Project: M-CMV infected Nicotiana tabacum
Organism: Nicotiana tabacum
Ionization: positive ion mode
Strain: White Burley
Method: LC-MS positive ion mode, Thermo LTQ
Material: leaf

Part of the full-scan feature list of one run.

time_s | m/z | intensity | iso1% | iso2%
109 | 286.1 | 5.2e4 | - | -
110 | 382.1 | 1.5e4 | - | -
110 | 250.2 | 1.0e4 | - | -
110 | 301.2 | 1.1e4 | - | -
110 | 310.1 | 9.8e3 | - | -
110 | 315.2 | 9.6e3 | - | -
111 | 374.3 | 5.6e4 | 20 | 9
111 | 162.1 | 1.8e4 | - | -
111 | 322.4 | 2.6e4 | 29 | -
111 | 317.1 | 8.8e3 | - | -
112 | 282.2 | 4.0e4 | 22 | -
112 | 232.1 | 9.0e3 | - | -
112 | 481.3 | 1.9e4 | 16 | -
112 | 364.2 | 1.5e4 | - | -
112 | 215.1 | 1.2e4 | - | -
112 | 309.2 | 1.2e4 | - | -
113 | 302.3 | 5.1e4 | - | -
113 | 298.2 | 3.2e4 | - | -
113 | 485.5 | 3.1e4 | - | -
113 | 521.3 | 1.4e4 | - | -
113 | 248.2 | 1.3e4 | - | -
113 | 303.3 | 4.9e4 | - | -
113 | 457.5 | 2.5e4 | 31 | 29
113 | 348.1 | 2.2e4 | 29 | -
113 | 453.2 | 2.1e4 | - | -
113 | 454.2 | 1.8e4 | - | -
113 | 382.2 | 1.5e4 | 32 | -
113 | 313.3 | 1.2e4 | - | -
113 | 258.1 | 1.1e4 | - | -
113 | 446.2 | 1.0e4 | - | -
113 | 289.2 | 9.5e3 | - | -
113 | 393.2 | 8.9e3 | - | -
113 | 627.6 | 4.6e4 | - | -
113 | 343.3 | 4.4e4 | - | -
113 | 452.1 | 3.9e4 | - | -
113 | 457.3 | 3.8e4 | 20 | 19
113 | 451.2 | 2.9e4 | - | -
113 | 370.3 | 1.8e4 | - | -
113 | 342.2 | 1.4e4 | - | -
113 | 744.5 | 9.6e3 | - | -
113 | 449.1 | 9.5e3 | - | -
114 | 450.1 | 2.6e4 | - | -
114 | 305.1 | 2.3e4 | - | -
114 | 251.2 | 2.3e4 | - | -
114 | 400.3 | 9.3e3 | - | -
114 | 170.2 | 2.8e4 | - | -
114 | 339.0 | 2.0e4 | - | -
114 | 338.1 | 1.8e4 | - | -
115 | 262.2 | 2.1e4 | - | -
115 | 427.1 | 2.0e4 | 27 | -
115 | 430.2 | 1.6e4 | 44 | -
115 | 311.2 | 1.4e4 | - | -
115 | 120.1 | 1.3e4 | - | -
115 | 337.2 | 1.3e4 | - | -
115 | 250.3 | 1.2e4 | - | -
115 | 239.2 | 1.1e4 | - | -
115 | 444.0 | 3.9e4 | 45 | -
115 | 330.3 | 2.1e4 | - | -
115 | 297.1 | 2.0e4 | - | -
115 | 353.0 | 1.0e4 | - | -
116 | 225.2 | 3.3e4 | - | -
116 | 208.1 | 1.6e4 | - | -
116 | 350.2 | 1.0e4 | 17 | -
116 | 100.1 | 2.7e4 | - | -
116 | 227.2 | 1.5e4 | - | -
116 | 449.3 | 1.5e4 | - | -
116 | 219.1 | 3.0e4 | - | -
116 | 284.0 | 2.4e4 | - | -
116 | 388.2 | 2.2e4 | - | -
116 | 221.1 | 2.0e4 | - | -
116 | 298.2 | 1.9e4 | - | -
116 | 374.2 | 1.8e4 | - | -
116 | 220.2 | 1.3e4 | - | -
116 | 270.2 | 1.1e4 | - | -
116 | 354.2 | 9.3e3 | - | -
117 | 242.2 | 2.1e4 | - | -
117 | 246.2 | 1.3e4 | - | -
117 | 272.2 | 1.0e4 | - | -
117 | 464.1 | 9.4e3 | - | -
118 | 260.2 | 1.3e4 | - | -
118 | 228.1 | 1.3e4 | - | -
118 | 361.2 | 1.1e4 | - | -
118 | 206.1 | 3.0e4 | - | -
118 | 408.2 | 1.4e4 | - | -
118 | 256.1 | 1.4e4 | - | -
118 | 257.1 | 1.4e4 | - | -
118 | 512.2 | 1.0e4 | - | -
119 | 138.1 | 3.3e4 | - | -
119 | 303.5 | 1.4e4 | - | -
119 | 324.2 | 1.2e4 | - | -
119 | 350.1 | 1.4e4 | - | -
120 | 179.2 | 1.4e4 | - | -
120 | 627.6 | 1.2e4 | 43 | 13
121 | 386.1 | 1.7e4 | - | -
121 | 347.4 | 4.8e4 | - | -
121 | 353.3 | 2.2e4 | 23 | -
121 | 449.3 | 2.1e4 | 23 | 12
121 | 469.3 | 1.1e4 | 23 | -
121 | 473.1 | 9.2e3 | - | -
121 | 386.3 | 8.9e3 | - | -
122 | 178.2 | 2.1e4 | - | -
122 | 165.0 | 1.7e4 | - | -
122 | 189.1 | 1.6e4 | - | -
122 | 309.2 | 1.4e4 | - | -
122 | 258.1 | 1.3e4 | - | -
122 | 233.2 | 1.2e4 | - | -
122 | 182.1 | 3.9e4 | - | -
122 | 217.2 | 3.3e4 | - | -
122 | 306.2 | 1.2e4 | - | -
122 | 175.1 | 1.1e4 | - | -
123 | 391.3 | 3.4e4 | - | -
123 | 140.1 | 1.7e4 | - | -
124 | 268.2 | 1.4e4 | - | -
124 | 188.1 | 3.3e4 | - | -
124 | 261.2 | 1.2e4 | - | -
125 | 218.1 | 4.4e4 | - | -
125 | 385.1 | 4.3e4 | - | -
125 | 257.1 | 4.1e4 | - | -
125 | 293.3 | 1.6e4 | - | -
125 | 307.1 | 1.2e4 | - | -
125 | 128.1 | 1.2e4 | - | -
125 | 585.6 | 1.1e4 | 24 | -
125 | 318.3 | 1.0e4 | - | -
126 | 341.0 | 2.0e4 | - | -
126 | 238.1 | 1.9e4 | - | -
126 | 462.1 | 1.8e4 | 26 | -
126 | 310.1 | 1.6e4 | - | -
126 | 319.2 | 1.4e4 | - | -
126 | 460.4 | 1.3e4 | - | -
126 | 403.1 | 1.1e4 | - | -
126 | 355.3 | 1.0e4 | - | -
126 | 234.1 | 4.9e4 | - | -
126 | 166.1 | 4.3e4 | - | -
126 | 214.2 | 1.4e4 | - | -
126 | 342.2 | 1.1e4 | - | -
127 | 347.2 | 1.0e4 | - | -
127 | 296.2 | 3.1e4 | 32 | -
127 | 384.2 | 1.6e4 | - | -
128 | 247.1 | 1.2e4 | - | -
128 | 332.1 | 3.7e4 | - | -
128 | 247.2 | 1.6e4 | - | -
128 | 352.4 | 1.3e4 | - | -
128 | 373.3 | 1.2e4 | - | -
129 | 364.2 | 1.7e4 | 28 | -
129 | 336.0 | 1.3e4 | - | -
129 | 337.2 | 1.2e4 | - | -
129 | 409.3 | 9.6e3 | - | -
129 | 212.1 | 4.6e4 | - | -
129 | 229.0 | 3.2e4 | - | -
129 | 235.1 | 2.2e4 | - | -
129 | 213.1 | 1.6e4 | - | -
129 | 230.2 | 1.2e4 | - | -
129 | 332.3 | 9.2e3 | - | -
130 | 208.1 | 1.6e4 | - | -
130 | 301.3 | 2.7e4 | - | -
131 | 386.2 | 1.1e4 | - | -
131 | 294.1 | 1.1e4 | - | -
131 | 351.4 | 1.1e4 | - | -
131 | 231.3 | 1.3e4 | - | -
132 | 173.1 | 5.2e4 | - | -
132 | 158.1 | 2.4e4 | - | -
132 | 354.3 | 9.4e3 | - | -
133 | 439.2 | 4.3e4 | 35 | -
133 | 438.5 | 3.6e4 | - | -
133 | 245.1 | 1.9e4 | - | -
133 | 447.2 | 1.1e4 | - | -
133 | 321.2 | 1.0e4 | - | -
133 | 322.9 | 9.0e3 | - | -
133 | 146.1 | 2.1e4 | - | -
133 | 246.2 | 1.4e4 | - | -
134 | 298.2 | 4.0e4 | 26 | -
134 | 330.2 | 1.3e4 | - | -
134 | 307.3 | 2.9e4 | - | -
134 | 303.3 | 2.5e4 | - | -
134 | 341.0 | 1.8e4 | - | -
134 | 487.6 | 4.5e4 | - | -
134 | 441.0 | 2.9e4 | 41 | 24
134 | 518.1 | 2.1e4 | - | -
134 | 682.3 | 2.0e4 | - | -
134 | 684.4 | 1.2e4 | - | -
134 | 892.4 | 1.2e4 | - | -
135 | 82.8 | 3.4e4 | - | -
135 | 681.4 | 2.6e4 | - | -
135 | 519.1 | 1.6e4 | - | -
135 | 340.4 | 1.2e4 | - | -
135 | 392.3 | 4.0e4 | 25 | -
135 | 387.1 | 3.0e4 | - | -
135 | 417.3 | 2.7e4 | - | -
135 | 616.4 | 2.3e4 | 28 | -
135 | 231.2 | 1.8e4 | - | -
135 | 594.2 | 1.7e4 | 53 | 23
135 | 328.2 | 1.6e4 | - | -
135 | 514.4 | 1.4e4 | - | -
135 | 308.2 | 9.8e3 | - | -
136 | 414.2 | 3.9e4 | 20 | 21
136 | 179.4 | 1.6e4 | - | -
136 | 413.2 | 1.5e4 | - | -
136 | 367.3 | 1.3e4 | - | -
136 | 526.6 | 8.9e3 | - | -
136 | 227.1 | 2.5e4 | - | -
136 | 338.2 | 9.1e3 | - | -
137 | 385.3 | 2.2e4 | 31 | -
137 | 746.2 | 1.6e4 | 28 | -
137 | 380.1 | 1.2e4 | 37 | -
137 | 188.1 | 2.9e4 | - | -
137 | 276.2 | 2.0e4 | - | -
137 | 310.2 | 1.2e4 | - | -
138 | 442.0 | 3.4e4 | - | -
138 | 284.2 | 1.3e4 | - | -
138 | 882.8 | 1.1e4 | 42 | -
138 | 342.2 | 2.0e4 | - | -
139 | 407.4 | 1.9e4 | - | -
139 | 261.2 | 1.1e4 | - | -
139 | 298.2 | 4.4e4 | 22 | -
139 | 303.4 | 2.7e4 | - | -
139 | 356.2 | 2.0e4 | 33 | -
139 | 281.2 | 1.7e4 | - | -
139 | 407.9 | 5.4e4 | 28 | -
139 | 635.2 | 1.6e4 | - | -
139 | 329.1 | 1.3e4 | - | -
139 | 456.2 | 8.8e3 | - | -
140 | 301.2 | 5.1e4 | - | -
140 | 599.5 | 3.7e4 | 51 | 11
140 | 268.1 | 1.0e4 | - | -
140 | 296.1 | 1.7e4 | - | -
140 | 550.3 | 1.4e4 | 19 | -
140 | 252.2 | 1.2e4 | - | -
140 | 334.6 | 1.2e4 | - | -
140 | 564.5 | 9.5e3 | 55 | -
141 | 392.3 | 4.0e4 | 27 | 18
141 | 192.1 | 3.5e4 | - | -
141 | 312.1 | 2.4e4 | - | -
141 | 383.2 | 2.1e4 | 26 | -
141 | 697.4 | 2.0e4 | - | -
141 | 352.0 | 1.4e4 | - | -
141 | 177.1 | 1.2e4 | - | -
141 | 263.2 | 9.7e3 | - | -
141 | 231.2 | 5.0e4 | - | -
141 | 342.1 | 4.2e4 | 21 | -
141 | 347.2 | 2.1e4 | - | -
141 | 144.1 | 2.0e4 | - | -
141 | 473.2 | 1.5e4 | 35 | -
141 | 445.4 | 9.4e3 | - | -
142 | 289.2 | 1.0e4 | - | -
143 | 176.1 | 2.6e4 | - | -
143 | 310.2 | 1.2e4 | - | -
143 | 441.0 | 1.2e4 | - | -
143 | 174.1 | 4.1e4 | - | -
143 | 538.9 | 9.1e3 | - | -
143 | 138.0 | 3.1e4 | - | -
143 | 322.2 | 2.9e4 | - | -
144 | 442.0 | 3.7e4 | 16 | 12
144 | 265.2 | 1.7e4 | - | -
144 | 882.8 | 9.0e3 | 41 | -
144 | 190.1 | 5.2e4 | - | -
144 | 446.2 | 1.4e4 | - | -
145 | 389.6 | 3.0e4 | - | -
145 | 583.7 | 2.1e4 | - | -
145 | 433.4 | 9.0e3 | - | -
145 | 502.2 | 4.1e4 | 27 | -
145 | 340.2 | 3.6e4 | 21 | -
145 | 353.2 | 1.7e4 | 35 | -
145 | 584.3 | 1.4e4 | - | -
145 | 519.1 | 1.3e4 | - | -
145 | 524.4 | 9.3e3 | 24 | -
146 | 276.2 | 1.2e4 | - | -
146 | 351.2 | 1.2e4 | - | -
146 | 260.1 | 8.9e3 | - | -
147 | 374.0 | 3.7e4 | 25 | 14
147 | 379.3 | 1.1e4 | - | -
147 | 236.1 | 1.0e4 | - | -
148 | 189.1 | 1.4e4 | - | -
148 | 112.0 | 1.2e4 | - | -
148 | 272.2 | 2.1e4 | - | -
148 | 564.5 | 2.0e4 | 31 | -
148 | 308.3 | 2.0e4 | - | -
148 | 362.3 | 1.6e4 | - | -
148 | 355.1 | 2.2e4 | 29 | -
148 | 372.0 | 1.9e4 | 29 | -
148 | 216.1 | 1.8e4 | - | -
148 | 333.3 | 1.3e4 | - | -
149 | 604.3 | 1.7e4 | 26 | -
149 | 330.2 | 1.5e4 | - | -
149 | 519.1 | 1.3e4 | - | -
149 | 262.3 | 1.1e4 | - | -
149 | 403.3 | 9.2e3 | 34 | -
149 | 540.5 | 8.9e3 | - | -
149 | 334.3 | 8.8e3 | - | -
149 | 496.4 | 2.5e4 | - | -
149 | 497.4 | 1.7e4 | - | -
149 | 335.2 | 8.9e3 | - | -
150 | 234.1 | 2.9e4 | - | -
150 | 584.4 | 1.4e4 | - | -
150 | 294.9 | 5.1e4 | - | -
150 | 292.4 | 2.9e4 | - | -
150 | 85.0 | 2.1e4 | - | -
150 | 416.3 | 9.8e3 | - | -
151 | 259.3 | 9.7e3 | - | -
151 | 346.2 | 8.9e3 | - | -
151 | 405.4 | 1.4e4 | - | -
151 | 426.0 | 1.1e4 | - | -
151 | 387.2 | 1.0e4 | - | -
152 | 227.1 | 3.3e4 | - | -
152 | 392.1 | 3.0e4 | 32 | -
152 | 258.3 | 2.1e4 | - | -
152 | 276.0 | 1.8e4 | - | -
152 | 290.5 | 1.4e4 | - | -
152 | 414.2 | 1.2e4 | 30 | -
152 | 285.2 | 1.8e4 | - | -
152 | 370.2 | 1.2e4 | - | -
152 | 355.2 | 9.9e3 | - | -
153 | 356.2 | 2.6e4 | - | -
153 | 359.3 | 1.3e4 | - | -
153 | 361.3 | 1.1e4 | - | -
153 | 314.2 | 9.1e3 | - | -
153 | 413.2 | 2.3e4 | - | -
153 | 126.1 | 8.9e3 | - | -
153 | 303.5 | 2.0e4 | - | -
153 | 353.2 | 1.1e4 | - | -
153 | 536.1 | 9.1e3 | - | -
154 | 667.9 | 1.4e4 | 44 | -
154 | 232.1 | 2.3e4 | - | -
154 | 230.1 | 9.8e3 | - | -
155 | 118.1 | 2.9e4 | - | -
155 | 129.1 | 1.5e4 | - | -
155 | 725.4 | 1.4e4 | 57 | -
155 | 315.3 | 9.8e3 | - | -
155 | 226.2 | 9.8e3 | - | -
155 | 344.2 | 9.7e3 | - | -
155 | 240.2 | 9.5e3 | - | -
155 | 162.2 | 2.7e4 | - | -
155 | 312.2 | 9.4e3 | - | -
155 | 400.3 | 8.9e3 | - | -
156 | 484.0 | 1.9e4 | - | -
156 | 265.3 | 1.1e4 | - | -
156 | 318.1 | 1.0e4 | - | -
157 | 252.1 | 2.0e4 | - | -
157 | 363.3 | 1.9e4 | - | -
157 | 220.1 | 1.3e4 | - | -
157 | 384.1 | 1.1e4 | - | -
157 | 228.1 | 1.1e4 | - | -
157 | 237.1 | 9.7e3 | - | -
157 | 373.5 | 9.6e3 | - | -
157 | 199.0 | 5.5e4 | - | -
157 | 219.1 | 2.8e4 | - | -
157 | 179.2 | 2.7e4 | - | -
157 | 221.2 | 2.5e4 | - | -
157 | 227.2 | 1.9e4 | - | -
157 | 251.1 | 1.1e4 | - | -
157 | 239.2 | 9.6e3 | - | -
157 | 461.4 | 2.4e4 | 48 | -
157 | 225.1 | 2.4e4 | - | -
157 | 140.1 | 1.0e4 | - | -
158 | 450.2 | 1.9e4 | - | -
158 | 456.3 | 1.4e4 | - | -
158 | 283.3 | 9.1e3 | - | -
158 | 248.1 | 1.5e4 | - | -
158 | 290.0 | 1.1e4 | - | -
158 | 421.3 | 1.0e4 | - | -
158 | 470.2 | 9.8e3 | - | -
159 | 190.1 | 4.6e4 | - | -
159 | 358.2 | 4.1e4 | - | -
159 | 336.9 | 3.6e4 | 31 | -
159 | 300.0 | 3.3e4 | - | -
159 | 365.3 | 2.3e4 | - | -
159 | 426.2 | 1.8e4 | - | -
159 | 375.5 | 1.7e4 | - | -
159 | 412.3 | 1.5e4 | - | -
159 | 469.2 | 1.4e4 | - | -
159 | 428.2 | 1.3e4 | - | -
159 | 427.1 | 1.2e4 | - | -
159 | 438.1 | 1.1e4 | - | -
159 | 431.1 | 9.0e3 | - | -
159 | 442.2 | 9.0e3 | - | -
159 | 254.1 | 5.5e4 | - | -
159 | 374.4 | 3.0e4 | - | -
159 | 578.4 | 1.8e4 | 36 | -
159 | 575.3 | 1.7e4 | - | -
159 | 512.4 | 1.3e4 | 41 | -
159 | 573.2 | 9.9e3 | - | -
159 | 468.9 | 9.2e3 | - | -
159 | 454.0 | 2.8e4 | - | -
159 | 590.1 | 2.5e4 | - | -
159 | 351.6 | 1.6e4 | - | -
159 | 594.2 | 1.4e4 | 60 | -
159 | 635.2 | 1.1e4 | 24 | -
159 | 574.4 | 1.0e4 | - | -
160 | 591.2 | 5.6e4 | 32 | 24
160 | 216.1 | 3.3e4 | - | -
160 | 381.4 | 2.9e4 | 24 | -
160 | 458.3 | 2.4e4 | 32 | -
160 | 433.4 | 2.2e4 | - | -
160 | 628.4 | 2.1e4 | - | -
160 | 245.1 | 2.1e4 | - | -
160 | 422.2 | 1.9e4 | - | -
160 | 456.5 | 1.7e4 | - | -
160 | 453.3 | 1.3e4 | - | -
160 | 460.3 | 1.2e4 | - | -
160 | 613.1 | 1.1e4 | - | -
160 | 627.3 | 1.0e4 | - | -
